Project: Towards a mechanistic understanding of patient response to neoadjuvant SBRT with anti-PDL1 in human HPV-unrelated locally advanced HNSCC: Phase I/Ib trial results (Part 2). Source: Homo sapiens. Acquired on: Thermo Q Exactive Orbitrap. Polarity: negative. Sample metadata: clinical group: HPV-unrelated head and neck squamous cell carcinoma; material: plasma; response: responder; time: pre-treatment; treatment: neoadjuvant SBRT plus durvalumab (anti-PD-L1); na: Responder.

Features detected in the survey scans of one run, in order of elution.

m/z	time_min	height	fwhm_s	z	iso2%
174.049	2.14	2.2e4	3	-	-
149.082	2.14	1.7e4	4	-	-
114.030	2.14	1.5e4	5	-	-
114.008	2.16	8.6e4	2	-	-
114.018	2.17	2.8e4	6	-	-
154.027	2.17	1.0e5	2	-	-
188.033	2.17	3.3e4	16	-	-
197.065	2.17	2.6e4	4	-	-
212.045	2.18	4.4e4	19	-	-
164.045	2.19	8.9e4	20	-	-
147.019	2.19	3.7e4	5	-	-
83.000	2.19	3.3e4	8	-	-
105.027	2.19	3.1e4	15	-	-
162.053	2.19	3.0e4	20	-	-
136.038	2.19	2.6e4	3	-	-
157.027	2.19	3.7e4	9	-	-
198.065	2.19	2.5e4	7	-	-
112.003	2.20	2.6e4	3	-	-
131.011	2.20	1.8e5	14	-	-
185.033	2.20	9.4e4	17	-	-
137.022	2.20	6.6e4	14	-	-
228.052	2.20	5.3e4	15	-	-
164.033	2.20	5.2e4	19	-	-
199.025	2.20	4.4e4	15	-	-
109.027	2.20	4.0e4	15	-	-
96.031	2.20	4.0e4	14	-	-
166.025	2.20	3.5e4	17	-	-
253.084	2.20	3.1e4	23	-	-
230.068	2.20	2.9e4	14	-	-
193.051	2.20	2.7e4	3	-	-
91.005	2.20	2.5e4	13	-	-
254.043	2.20	2.4e4	2	-	-
148.014	2.21	1.7e5	14	-	-
161.009	2.21	1.6e5	17	-	-
79.016	2.21	1.5e5	13	-	-
96.008	2.21	1.4e5	16	-	-
149.009	2.21	1.4e5	17	-	-
132.006	2.21	1.3e5	14	-	-
121.022	2.21	1.1e5	13	-	-
106.016	2.21	1.1e5	13	-	-
96.019	2.21	1.0e5	14	-	-
115.014	2.21	1.0e5	11	-	-
109.998	2.21	9.2e4	13	-	-
99.990	2.21	8.6e4	11	-	-
100.014	2.21	8.0e4	13	-	-
105.019	2.21	7.9e4	8	-	-
126.030	2.21	7.6e4	14	-	-
140.009	2.21	7.4e4	17	-	-
105.008	2.21	7.2e4	13	-	-
167.020	2.21	7.2e4	13	-	-
187.049	2.21	7.2e4	13	-	-
176.020	2.21	7.0e4	19	-	-
75.007	2.21	6.8e4	14	-	-
77.013	2.21	6.8e4	16	-	-
229.047	2.21	6.7e4	17	-	-
84.008	2.21	6.6e4	17	-	-
152.045	2.21	6.4e4	18	-	-
165.004	2.21	6.2e4	12	-	-
173.009	2.21	5.6e4	12	-	-
85.003	2.21	5.6e4	14	-	-
149.022	2.21	4.8e4	15	-	-
134.022	2.21	4.6e4	14	-	-
109.014	2.21	4.4e4	16	-	-
72.992	2.21	4.0e4	18	-	-
179.020	2.21	3.9e4	17	-	-
231.063	2.21	3.9e4	16	-	-
100.003	2.21	3.9e4	14	-	-
162.017	2.21	3.7e4	18	-	-
141.029	2.21	3.5e4	17	-	-
127.014	2.21	3.2e4	16	-	-
134.011	2.21	3.0e4	7	-	-
240.052	2.21	2.3e4	2	-	-
151.025	2.22	1.7e5	14	-	-
98.035	2.22	1.5e5	14	-	-
202.036	2.22	1.3e5	17	-	-
123.006	2.22	1.2e5	15	-	-
204.052	2.22	1.1e5	14	-	-
121.039	2.22	1.1e5	23	-	-
67.029	2.22	1.1e5	18	-	-
137.046	2.22	1.1e5	19	-	-
148.038	2.22	9.1e4	17	-	-
201.052	2.22	9.0e4	19	-	-
176.057	2.22	8.9e4	19	-	-
125.034	2.22	8.7e4	15	-	-
139.025	2.22	7.4e4	14	-	-
106.027	2.22	6.7e4	7	-	-
135.038	2.22	6.5e4	16	-	-
179.056	2.22	6.2e4	14	-	-
191.056	2.22	5.8e4	20	-	-
180.040	2.22	5.5e4	19	-	-
148.001	2.22	5.4e4	14	-	-
241.048	2.22	5.4e4	13	-	-
150.017	2.22	4.6e4	18	-	-
157.038	2.22	4.6e4	12	-	-
140.045	2.22	4.6e4	20	-	-
124.998	2.22	4.4e4	17	-	-
137.009	2.22	4.3e4	13	-	-
178.036	2.22	4.0e4	7	-	-
152.009	2.22	3.9e4	16	-	-
192.052	2.22	3.7e4	18	-	-
217.047	2.22	3.4e4	19	-	-
211.062	2.22	3.3e4	19	-	-
191.020	2.22	3.2e4	20	-	-
203.068	2.22	3.2e4	19	-	-
256.059	2.22	3.1e4	6	-	-
81.008	2.22	3.1e4	3	-	-
206.031	2.22	3.1e4	12	-	-
112.014	2.22	3.0e4	7	-	-
83.995	2.22	3.0e4	7	-	-
150.041	2.22	2.9e4	16	-	-
125.009	2.22	2.9e4	7	-	-
189.060	2.22	2.8e4	15	-	-
114.029	2.22	2.6e4	3	-	-
199.073	2.22	1.2e5	21	-	-
222.053	2.22	1.2e5	16	-	-
210.041	2.22	1.0e5	17	-	-
133.027	2.22	9.8e4	17	-	-
216.052	2.22	8.0e4	18	-	-
237.053	2.22	7.9e4	18	-	-
210.053	2.22	7.1e4	16	-	-
250.084	2.22	6.7e4	19	-	-
144.039	2.22	6.3e4	17	-	-
173.057	2.22	6.0e4	19	-	-
226.073	2.22	5.2e4	17	-	-
197.021	2.22	4.9e4	13	-	-
243.063	2.22	4.9e4	16	-	-
229.084	2.22	4.7e4	23	-	-
183.050	2.22	4.4e4	19	-	-
261.064	2.22	4.3e4	16	-	-
194.034	2.22	4.2e4	16	-	-
194.021	2.22	4.1e4	9	-	-
232.037	2.22	3.9e4	12	-	-
160.070	2.22	3.4e4	24	-	-
228.063	2.22	3.4e4	17	-	-
179.023	2.22	3.3e4	9	-	-
186.005	2.22	3.3e4	7	-	-
164.057	2.22	3.1e4	11	-	-
186.030	2.22	3.1e4	14	-	-
262.048	2.22	2.6e4	3	-	-
172.033	2.22	2.5e4	4	-	-
156.056	2.23	1.0e5	23	-	-
252.100	2.23	9.5e4	21	-	-
94.040	2.23	8.3e4	23	-	-
134.058	2.23	7.8e4	22	-	-
238.084	2.23	6.5e4	20	-	-
201.089	2.23	5.9e4	20	-	-
226.084	2.23	5.2e4	19	-	-
269.212	2.23	5.2e4	1	-	-
198.053	2.23	4.5e4	15	-	-
185.010	2.23	4.5e4	13	-	-
220.037	2.23	4.1e4	16	-	-
240.100	2.23	4.1e4	5	-	-
218.068	2.23	3.9e4	20	-	-
159.049	2.23	3.8e4	19	-	-
228.089	2.23	3.8e4	22	-	-
251.105	2.23	3.8e4	14	-	-
295.807	2.23	3.1e4	12	-	-
164.009	2.23	2.9e4	8	-	-
114.008	2.24	1.5e5	7	-	-
224.068	2.24	7.6e4	17	-	-
137.034	2.24	7.4e4	19	-	-
185.021	2.24	6.0e4	15	-	-
196.050	2.24	5.8e4	16	-	-
187.045	2.24	4.7e4	18	-	-
104.000	2.24	3.7e4	15	-	-
181.039	2.24	3.4e4	17	-	-
92.013	2.24	3.3e4	16	-	-
263.080	2.24	2.9e4	8	-	-
203.044	2.24	2.6e4	5	-	-
151.037	2.24	2.6e4	6	-	-
148.025	2.25	1.6e5	19	-	-
365.218	2.25	1.5e5	17	-	-
79.029	2.25	1.4e5	17	-	-
305.197	2.25	1.2e5	19	-	-
210.078	2.25	1.2e5	22	-	-
215.068	2.25	8.2e4	19	-	-
214.036	2.25	7.6e4	16	-	-
453.271	2.25	6.7e4	38	-	-
238.048	2.25	6.5e4	17	-	-
212.068	2.25	4.9e4	17	-	-
241.084	2.25	4.7e4	21	-	-
189.052	2.25	4.3e4	17	-	-
266.080	2.25	4.2e4	17	-	-
226.048	2.25	3.7e4	17	-	-
210.065	2.25	3.6e4	15	-	-
185.070	2.25	3.0e4	14	-	-
185.046	2.25	1.6e5	19	-	-
177.041	2.25	1.3e5	17	-	-
227.068	2.25	1.2e5	19	-	-
133.039	2.25	1.2e5	19	-	-
121.003	2.25	1.1e5	17	-	-
183.054	2.25	1.0e5	16	-	-
169.026	2.25	9.5e4	16	-	-
168.043	2.25	7.8e4	12	-	-
80.024	2.25	7.7e4	17	-	-
115.029	2.25	7.6e4	19	-	-
190.072	2.25	6.3e4	21	-	-
94.011	2.25	6.3e4	13	-	-
119.043	2.25	4.9e4	18	-	-
203.057	2.25	4.6e4	17	-	-
264.064	2.25	4.3e4	17	-	-
195.067	2.25	4.2e4	16	-	-
262.084	2.25	4.2e4	16	-	-
227.032	2.25	3.5e4	18	-	-
222.078	2.25	3.5e4	20	-	-
213.041	2.25	3.4e4	20	-	-
255.063	2.25	3.2e4	14	-	-
94.028	2.25	3.2e4	18	-	-
151.061	2.25	3.1e4	25	-	-
92.032	2.25	3.0e4	27	-	-
207.042	2.26	1.8e5	16	-	-
180.031	2.26	1.7e5	16	-	-
185.057	2.26	1.7e5	18	-	-
160.062	2.26	1.7e5	18	-	-
212.057	2.26	1.7e5	16	-	-
155.023	2.26	1.6e5	16	-	-
169.015	2.26	1.6e5	14	-	-
171.041	2.26	1.6e5	17	-	-
199.037	2.26	1.6e5	18	-	-
194.046	2.26	1.5e5	18	-	-
129.032	2.26	1.5e5	14	-	-
225.052	2.26	1.5e5	17	-	-
187.062	2.26	1.5e5	18	-	-
160.038	2.26	1.5e5	16	-	-
221.057	2.26	1.4e5	16	-	-
105.032	2.26	1.3e5	18	-	-
104.011	2.26	1.3e5	14	-	-
181.051	2.26	1.3e5	13	-	-
128.024	2.26	1.3e5	14	-	-
162.030	2.26	1.3e5	20	-	-
119.047	2.26	1.3e5	17	-	-
160.050	2.26	1.3e5	21	-	-
160.014	2.26	1.3e5	14	-	-
189.041	2.26	1.3e5	17	-	-
165.020	2.26	1.2e5	13	-	-
193.026	2.26	1.2e5	15	-	-
236.069	2.26	1.1e5	16	-	-
211.037	2.26	1.1e5	19	-	-
196.026	2.26	1.1e5	14	-	-
173.033	2.26	1.1e5	17	-	-
192.031	2.26	1.1e5	9	-	-
202.073	2.26	1.1e5	23	-	-
223.037	2.26	1.1e5	16	-	-
183.067	2.26	1.0e5	23	-	-
172.038	2.26	1.0e5	13	-	-
239.068	2.26	1.0e5	17	-	-
187.025	2.26	9.9e4	16	-	-
197.046	2.26	9.8e4	16	-	-
215.032	2.26	9.5e4	16	-	-
214.073	2.26	9.4e4	19	-	-
181.026	2.26	9.2e4	14	-	-
129.019	2.26	9.1e4	16	-	-
208.062	2.26	9.1e4	16	-	-
158.022	2.26	8.6e4	18	-	-
252.064	2.26	8.2e4	17	-	-
187.036	2.26	8.0e4	17	-	-
224.057	2.26	7.7e4	15	-	-
208.037	2.26	7.6e4	14	-	-
154.040	2.26	7.6e4	16	-	-
206.046	2.26	7.6e4	16	-	-
174.030	2.26	7.5e4	15	-	-
188.020	2.26	7.5e4	19	-	-
201.041	2.26	7.3e4	14	-	-
171.054	2.26	7.1e4	17	-	-
235.073	2.26	6.7e4	20	-	-
234.053	2.26	6.4e4	18	-	-
222.041	2.26	6.4e4	13	-	-
197.034	2.26	6.3e4	14	-	-
140.012	2.26	6.2e4	11	-	-
240.064	2.26	6.1e4	16	-	-
219.042	2.26	6.0e4	13	-	-
233.058	2.26	5.9e4	13	-	-
200.021	2.26	5.8e4	20	-	-
145.998	2.26	5.7e4	14	-	-
171.018	2.26	5.7e4	14	-	-
149.034	2.26	5.5e4	14	-	-
208.026	2.26	5.5e4	17	-	-
162.049	2.26	5.4e4	18	-	-
209.021	2.26	5.4e4	18	-	-
153.019	2.26	5.3e4	13	-	-
195.030	2.26	5.0e4	13	-	-
251.068	2.26	4.9e4	16	-	-
254.079	2.26	4.9e4	15	-	-
179.035	2.26	4.9e4	16	-	-
226.036	2.26	4.9e4	14	-	-
264.100	2.26	4.9e4	19	-	-
250.048	2.26	4.8e4	16	-	-
147.019	2.26	4.7e4	9	-	-
220.062	2.26	4.5e4	16	-	-
189.028	2.26	4.4e4	17	-	-
246.053	2.26	4.4e4	17	-	-
249.053	2.26	4.4e4	14	-	-
133.003	2.26	4.4e4	17	-	-
127.016	2.26	4.2e4	16	-	-
201.077	2.26	4.2e4	19	-	-
224.032	2.26	4.1e4	12	-	-
208.050	2.26	4.0e4	17	-	-
122.022	2.26	3.9e4	15	-	-
235.037	2.26	3.8e4	20	-	-
139.014	2.26	3.8e4	16	-	-
260.069	2.26	3.7e4	15	-	-
275.080	2.26	3.7e4	6	-	-
236.057	2.26	3.5e4	19	-	-
211.049	2.26	3.5e4	15	-	-
151.014	2.26	3.4e4	15	-	-
180.018	2.26	3.4e4	1	-	-
178.049	2.26	3.4e4	16	-	-
175.049	2.26	3.4e4	12	-	-
214.048	2.26	3.2e4	9	-	-
193.039	2.26	3.2e4	13	-	-
278.079	2.26	3.2e4	16	-	-
247.073	2.26	3.2e4	12	-	-
253.048	2.26	3.2e4	14	-	-
236.032	2.26	3.1e4	4	-	-
265.059	2.26	3.0e4	2	-	-
181.015	2.26	3.0e4	12	-	-
187.081	2.26	2.9e4	4	-	-
226.060	2.28	2.6e4	10	-	-
467.286	2.28	1.0e5	25	-	-
224.093	2.28	3.6e4	20	-	-
366.221	2.28	2.9e4	10	-	-
256.059	2.28	2.6e4	3	-	-
215.104	2.28	2.4e4	3	-	-
129.045	2.28	2.4e4	6	-	-
185.154	2.29	7.1e4	1	-	-
254.043	2.29	2.3e4	3	-	-
154.027	2.30	1.3e5	2	-	-
223.073	2.30	1.3e5	19	-	-
248.069	2.30	6.2e4	18	-	-
112.998	2.30	4.8e4	13	-	-
199.049	2.30	4.6e4	14	-	-
146.009	2.30	4.1e4	14	-	-
121.059	2.30	3.7e4	21	-	-
263.080	2.30	3.6e4	8	-	-
192.015	2.30	3.2e4	10	-	-
136.038	2.30	3.1e4	2	-	-
249.064	2.30	3.1e4	3	-	-
178.036	2.30	2.8e4	8	-	-
131.024	2.30	2.5e4	4	-	-
147.049	2.30	2.1e4	2	-	-
199.080	2.30	2.6e4	3	-	-
154.027	2.32	1.5e5	3	-	-
114.008	2.32	1.2e5	8	-	-
249.089	2.32	3.8e4	16	-	-
173.029	2.32	3.1e4	16	-	-
175.037	2.32	2.7e4	3	-	-
197.065	2.32	2.2e4	6	-	-
114.018	2.33	2.9e4	6	-	-
145.022	2.35	2.6e4	12	-	-
117.032	2.35	2.3e4	5	-	-
198.061	2.35	2.1e4	2	-	-
147.049	2.35	1.8e4	3	-	-
149.082	2.37	3.1e4	16	-	-
524.278	2.37	2.5e4	2	-	-
275.080	2.37	2.5e4	12	-	-
230.068	2.37	2.1e4	18	-	-
226.061	2.37	1.9e4	8	-	-
247.048	2.37	1.9e4	3	-	-
186.053	2.38	2.1e4	5	-	-
299.259	2.39	4.5e4	2	-	-
198.065	2.39	2.1e4	6	-	-
154.027	2.39	9.6e4	4	-	-
297.243	2.39	5.9e4	2	-	-
108.038	2.39	5.2e4	20	-	-
266.116	2.39	4.1e4	21	-	-
240.100	2.39	3.2e4	11	-	-
279.111	2.39	2.9e4	11	-	-
164.082	2.39	2.8e4	15	-	-
443.242	2.39	2.5e4	9	-	-
255.100	2.39	2.5e4	7	-	-
279.075	2.39	2.4e4	3	-	-
253.809	2.39	2.3e4	8	-	-
164.057	2.39	2.3e4	3	-	-
295.807	2.39	2.1e4	8	-	-
188.045	2.39	1.9e4	6	-	-
104.000	2.41	2.0e4	4	-	-
191.093	2.42	2.0e4	16	-	-
203.093	2.42	1.8e4	13	-	-
278.116	2.42	1.8e4	5	-	-
225.185	2.43	1.4e5	2	-	-
277.095	2.43	1.8e4	4	-	-
500.278	2.44	3.9e4	4	-	-
172.014	2.44	2.0e4	7	-	-
189.060	2.46	1.7e4	5	-	-
91.005	2.46	1.6e4	10	-	-
218.104	2.46	1.6e4	3	-	-
110.043	2.46	1.5e4	27	-	-
106.027	2.46	2.7e4	10	-	-
164.057	2.46	2.3e4	2	-	-
188.033	2.46	2.0e4	8	-	-
215.104	2.46	2.0e4	13	-	-
198.029	2.46	2.0e4	7	-	-
178.036	2.46	1.9e4	7	-	-
129.045	2.46	1.9e4	16	-	-
157.027	2.46	1.9e4	17	-	-
174.005	2.46	1.9e4	10	-	-
122.022	2.46	1.8e4	8	-	-
209.046	2.46	1.6e4	3	-	-
175.037	2.46	1.5e4	5	-	-
125.054	2.46	1.5e4	8	-	-
